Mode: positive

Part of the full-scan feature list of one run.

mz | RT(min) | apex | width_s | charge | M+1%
114.018 | 15.22 | 2.5e1 | 8 | - | -
623.599 | 15.22 | 2.3e1 | 4 | - | -
553.517 | 15.22 | 2.2e1 | 12 | - | -
468.423 | 15.22 | 2.1e1 | 7 | - | -
145.958 | 15.23 | 5.7e1 | 26 | - | -
144.985 | 15.23 | 5.5e1 | 12 | - | -
594.560 | 15.23 | 5.1e1 | 6 | - | -
606.564 | 15.23 | 4.7e1 | 6 | - | -
582.564 | 15.23 | 4.1e1 | 3 | - | -
603.525 | 15.23 | 2.6e1 | 10 | - | -
572.487 | 15.23 | 1.9e1 | 6 | - | -
541.520 | 15.23 | 1.8e1 | 9 | - | -
744.691 | 15.23 | 9.1e0 | 6 | - | -
594.550 | 15.24 | 4.9e1 | 9 | - | -
548.478 | 15.24 | 4.3e1 | 4 | - | -
574.489 | 15.24 | 4.2e1 | 6 | - | -
560.491 | 15.24 | 3.5e1 | 4 | - | -
512.481 | 15.24 | 3.3e1 | 4 | - | -
532.452 | 15.24 | 2.5e1 | 7 | - | -
156.997 | 15.24 | 2.3e1 | 9 | - | -
617.547 | 15.24 | 1.6e1 | 4 | - | -
527.509 | 15.24 | 1.6e1 | 7 | - | -
590.530 | 15.25 | 4.8e1 | 6 | - | -
622.588 | 15.25 | 4.5e1 | 6 | - | -
574.503 | 15.25 | 3.2e1 | 6 | - | -
602.518 | 15.25 | 3.1e1 | 3 | - | -
618.556 | 15.25 | 3.0e1 | 5 | - | -
589.509 | 15.25 | 2.2e1 | 4 | - | -
313.891 | 15.25 | 2.0e1 | 4 | - | -
102.134 | 15.25 | 1.3e1 | 10 | - | -
712.649 | 15.25 | 1.3e1 | 5 | - | -
659.588 | 15.25 | 1.2e1 | 5 | - | -
701.639 | 15.25 | 1.2e1 | 5 | - | -
618.564 | 15.25 | 4.2e1 | 7 | - | -
579.529 | 15.25 | 3.0e1 | 7 | - | -
662.624 | 15.25 | 2.7e1 | 5 | - | -
551.495 | 15.25 | 2.4e1 | 4 | - | -
603.361 | 15.25 | 1.3e1 | 5 | - | -
215.889 | 15.25 | 1.1e1 | 5 | - | -
676.622 | 15.26 | 2.7e1 | 4 | - | -
597.581 | 15.26 | 2.1e1 | 6 | - | -
422.321 | 15.26 | 1.7e1 | 5 | - | -
564.510 | 15.27 | 5.5e1 | 5 | - | -
580.543 | 15.27 | 4.6e1 | 14 | - | -
101.513 | 15.27 | 3.9e1 | 33 | - | -
660.592 | 15.27 | 3.3e1 | 9 | - | -
572.468 | 15.27 | 2.3e1 | 8 | - | -
530.430 | 15.27 | 1.8e1 | 6 | - | -
301.131 | 15.27 | 1.7e1 | 5 | - | -
505.238 | 15.27 | 1.6e1 | 7 | - | -
154.969 | 15.27 | 1.4e1 | 5 | - | -
495.443 | 15.27 | 1.4e1 | 7 | - | -
513.503 | 15.27 | 1.2e1 | 3 | - | -
458.739 | 15.27 | 8.6e0 | 5 | - | -
522.463 | 15.28 | 5.0e1 | 8 | 1 | 37
548.484 | 15.28 | 4.7e1 | 7 | - | -
534.468 | 15.28 | 4.4e1 | 6 | - | -
648.600 | 15.28 | 4.0e1 | 4 | - | -
664.614 | 15.28 | 3.4e1 | 8 | - | -
670.568 | 15.28 | 2.5e1 | 7 | - | -
314.264 | 15.28 | 1.9e1 | 7 | - | -
631.541 | 15.28 | 1.7e1 | 5 | - | -
507.431 | 15.28 | 1.6e1 | 4 | - | -
698.600 | 15.28 | 1.3e1 | 4 | - | -
540.518 | 15.29 | 4.0e1 | 6 | - | -
520.459 | 15.29 | 3.7e1 | 13 | - | -
117.965 | 15.29 | 2.6e1 | 6 | - | -
256.914 | 15.29 | 2.4e1 | 11 | - | -
559.351 | 15.29 | 2.2e1 | 4 | - | -
552.516 | 15.30 | 5.3e1 | 11 | - | -
494.438 | 15.30 | 3.6e1 | 5 | - | -
623.588 | 15.30 | 2.6e1 | 6 | - | -
146.977 | 15.30 | 2.3e1 | 5 | - | -
554.398 | 15.30 | 1.8e1 | 4 | - | -
657.566 | 15.30 | 1.6e1 | 5 | - | -
481.431 | 15.30 | 1.4e1 | 11 | - | -
188.977 | 15.30 | 1.2e1 | 3 | - | -
136.028 | 15.30 | 1.1e1 | 6 | - | -
559.097 | 15.31 | 5.1e1 | 3 | 1 | 51
142.994 | 15.31 | 4.3e1 | 15 | - | -
649.600 | 15.31 | 2.1e1 | 4 | - | -
601.517 | 15.31 | 1.6e1 | 3 | - | -
634.587 | 15.31 | 4.8e1 | 9 | - | -
582.554 | 15.31 | 4.0e1 | 8 | - | -
549.483 | 15.31 | 3.2e1 | 5 | - | -
541.179 | 15.31 | 3.1e1 | 6 | - | -
110.021 | 15.31 | 2.4e1 | 5 | - | -
215.122 | 15.31 | 1.2e1 | 5 | - | -
928.157 | 15.31 | 1.2e1 | 4 | - | -
632.565 | 15.32 | 3.9e1 | 8 | - | -
506.443 | 15.32 | 3.0e1 | 9 | - | -
156.990 | 15.32 | 1.8e1 | 9 | - | -
167.990 | 15.32 | 1.6e1 | 4 | - | -
157.087 | 15.32 | 9.1e0 | 3 | - | -
616.547 | 15.33 | 3.6e1 | 5 | - | -
156.993 | 15.33 | 2.2e1 | 9 | - | -
672.600 | 15.33 | 2.1e1 | 4 | - | -
302.889 | 15.33 | 1.6e1 | 4 | - | -
145.955 | 15.34 | 5.0e1 | 6 | - | -
624.596 | 15.34 | 4.5e1 | 12 | - | -
